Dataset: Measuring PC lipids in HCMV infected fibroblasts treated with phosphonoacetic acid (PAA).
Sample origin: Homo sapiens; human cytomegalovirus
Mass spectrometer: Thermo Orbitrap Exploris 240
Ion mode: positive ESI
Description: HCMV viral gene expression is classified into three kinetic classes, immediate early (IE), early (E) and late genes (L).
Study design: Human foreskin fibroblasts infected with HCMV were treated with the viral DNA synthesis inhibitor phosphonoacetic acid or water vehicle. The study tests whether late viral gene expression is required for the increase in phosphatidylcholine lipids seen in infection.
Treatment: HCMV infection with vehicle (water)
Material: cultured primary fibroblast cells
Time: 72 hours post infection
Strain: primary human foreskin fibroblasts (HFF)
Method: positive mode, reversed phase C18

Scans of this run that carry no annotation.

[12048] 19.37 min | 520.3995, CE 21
    (102.128 1.00)
    (180.011 0.82)
    (225.753 0.74)
    (351.213 0.71)
    (433.134 0.84)

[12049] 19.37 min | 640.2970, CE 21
    (102.128 1.00)
    (103.131 0.30)
    (113.940 0.15)
    (248.222 0.14)
    (283.245 0.14)
    (401.918 0.14)
    (621.411 0.15)

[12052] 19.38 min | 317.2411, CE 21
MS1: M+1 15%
    (102.128 1.00)
    (158.149 0.09)
    (176.832 0.09)

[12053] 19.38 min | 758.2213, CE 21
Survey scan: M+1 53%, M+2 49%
    (104.123 0.15)
    (149.045 0.24)
    (165.019 0.14)
    (221.085 0.37)
    (239.094 0.31)
    (281.052 0.44)
    (282.051 0.28)
    (299.062 1.00)
    (300.062 0.21)
    (301.059 0.16)
    (341.020 0.21)
    (355.070 0.37)
    (356.070 0.19)
    (359.028 0.44)
    (360.028 0.26)
    (415.037 0.23)
    (416.037 0.37)
    (429.090 0.19)
    (504.108 0.25)

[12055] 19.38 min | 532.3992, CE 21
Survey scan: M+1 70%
    (73.106 0.19)
    (73.935 0.19)
    (91.860 0.20)
    (106.927 0.21)
    (106.931 0.21)
    (133.821 0.22)
    (142.123 1.00)
    (254.002 0.20)
    (428.668 0.28)
    (444.793 0.19)
    (508.399 0.19)

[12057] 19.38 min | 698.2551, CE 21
    (74.096 0.21)
    (83.918 0.15)
    (140.826 0.14)
    (194.974 0.14)
    (221.084 0.23)
    (239.095 0.29)
    (295.104 0.29)
    (299.063 0.16)
    (305.737 0.15)
    (339.144 0.15)
    (369.122 0.27)
    (625.884 0.16)
    (698.256 1.00)

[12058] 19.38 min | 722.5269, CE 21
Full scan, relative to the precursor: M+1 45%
    (119.845 0.88)
    (461.003 0.77)
    (534.492 0.88)
    (610.555 0.84)
    (665.464 1.00)

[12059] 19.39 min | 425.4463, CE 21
    (53.891 0.79)
    (66.188 0.90)
    (72.403 0.93)
    (77.548 1.00)
    (94.172 0.97)
    (165.352 0.79)
    (201.742 0.88)
    (320.791 0.94)

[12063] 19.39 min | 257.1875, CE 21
    (115.030 0.01)
    (178.966 0.01)
    (195.012 0.01)
    (213.179 0.01)
    (257.187 1.00)

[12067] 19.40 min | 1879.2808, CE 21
    (150.622 0.69)
    (160.980 0.79)
    (164.871 0.69)
    (204.976 0.87)
    (422.365 0.94)
    (441.696 0.77)
    (488.667 0.79)
    (631.183 0.76)
    (672.529 0.92)
    (717.999 0.77)
    (812.825 0.84)
    (840.491 0.87)
    (1631.778 0.89)
    (1776.907 0.89)
    (1840.366 1.00)

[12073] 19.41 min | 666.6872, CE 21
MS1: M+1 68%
    (102.128 1.00)
    (164.132 0.04)
    (194.801 0.05)
    (565.567 0.14)
    (666.687 0.14)

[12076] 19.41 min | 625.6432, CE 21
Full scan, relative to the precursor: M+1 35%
    (73.987 0.16)
    (79.868 0.15)
    (88.112 1.00)
    (89.115 0.28)
    (91.115 0.17)
    (114.081 0.20)
    (157.917 0.15)
    (194.050 0.18)
    (223.190 0.19)
    (301.021 0.20)
    (359.013 0.17)
    (489.068 0.21)
    (513.255 0.44)
    (622.203 0.25)
    (625.642 0.77)
